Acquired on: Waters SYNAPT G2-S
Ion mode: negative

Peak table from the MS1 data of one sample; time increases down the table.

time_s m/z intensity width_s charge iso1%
443 296.6169 2.5e2 7 - -
443 506.2666 2.5e2 5 - -
443 943.4649 2.3e2 2 - -
443 991.4883 1.9e2 7 - -
444 214.1085 4.2e2 8 - -
444 455.1016 2.1e2 6 - -
444 460.0365 4.3e2 9 - -
444 206.9718 2.9e2 10 - -
444 192.9294 2.7e2 9 - -
444 713.3596 2.6e2 4 - -
444 588.8931 2.2e2 6 - -
444 683.2745 1.9e2 3 - -
445 472.1776 6.4e2 4 - -
445 761.3779 5.4e2 3 2 73
445 395.2054 2.1e2 4 - -
445 321.0915 2.0e2 3 - -
445 160.8927 1.9e2 3 - -
446 569.2568 2.2e2 3 - -
446 539.2181 2.2e2 2 - -
446 1085.5734 4.9e2 5 - -
446 178.9775 3.7e2 12 - -
446 180.0661 3.2e2 2 - -
446 414.2107 2.6e2 5 - -
446 184.0979 2.6e2 5 - -
446 396.8906 2.0e2 2 - -
446 506.5912 1.9e2 5 - -
446 393.0509 1.8e2 2 - -
446 713.3787 4.6e2 5 - -
446 187.0079 3.5e2 6 - -
446 833.8931 2.7e2 6 - -
446 339.8659 2.3e2 4 - -
446 322.9121 2.1e2 3 - -
446 358.8742 2.1e2 3 - -
446 392.0698 1.7e2 3 - -
447 541.2963 3.3e2 3 - -
447 368.8898 2.4e2 5 - -
447 712.2890 2.3e2 3 - -
447 1086.5615 2.3e2 6 - -
447 402.0065 1.8e2 5 - -
447 662.1532 4.4e2 14 - -
447 182.9545 3.6e2 4 - -
447 255.2330 2.8e2 3 - -
447 486.2912 1.9e2 4 - -
447 175.9595 1.8e2 6 - -
448 419.2274 2.9e2 3 - -
448 526.3200 2.4e2 4 - -
448 184.9508 3.1e2 2 - -
448 187.0048 2.9e2 4 - -
448 782.3405 2.3e2 5 - -
449 337.0373 4.4e2 3 - -
449 459.0916 2.4e2 3 - -
449 370.1343 2.2e2 3 - -
449 358.8706 1.7e2 2 - -
449 253.0506 3.7e2 3 - -
449 495.1187 3.3e2 5 - -
449 528.0219 2.6e2 5 - -
449 1032.0702 2.6e2 6 - -
449 979.3775 2.4e2 2 - -
449 598.3182 4.0e2 5 - -
449 520.9077 3.7e2 10 - -
449 164.0717 2.4e2 5 - -
450 251.0971 4.3e2 6 - -
450 729.3711 3.7e2 3 - -
450 281.1065 3.6e2 9 - -
450 157.0871 2.9e2 7 - -
450 622.2722 2.5e2 3 - -
450 389.1090 1.9e2 4 - -
450 145.0659 1.9e2 3 - -
450 1031.9945 5.2e2 4 - -
450 314.0985 3.3e2 9 - -
450 117.9293 2.5e2 3 - -
450 250.1114 2.4e2 2 - -
450 114.9893 2.2e2 2 - -
450 798.3594 2.2e2 3 - -
450 496.0984 1.8e2 4 - -
450 792.4317 7.0e2 3 - -
450 839.3900 5.6e2 3 1 51
450 413.1803 3.0e2 12 - -
450 328.9036 2.6e2 10 - -
450 908.5139 2.6e2 5 - -
450 466.1746 2.4e2 4 - -
450 158.9783 3.1e2 4 - -
450 466.1280 2.1e2 3 - -
450 624.3682 2.0e2 7 - -
450 860.4258 2.0e2 2 - -
450 834.3942 1.9e2 3 - -
450 896.4733 1.7e2 3 - -
451 787.1523 3.0e2 2 - -
451 509.1713 6.2e2 4 1 44
451 593.2948 2.8e2 2 - -
451 863.3486 2.5e2 5 - -
451 99.9262 2.5e2 3 - -
451 158.8937 2.5e2 2 - -
451 612.3317 2.4e2 2 - -
451 256.9549 2.1e2 3 - -
451 1043.9869 1.8e2 3 - -
451 484.0497 1.6e2 3 - -
452 196.9205 2.6e2 3 - -
452 370.0421 2.2e2 3 - -
452 217.1079 6.3e2 4 - -
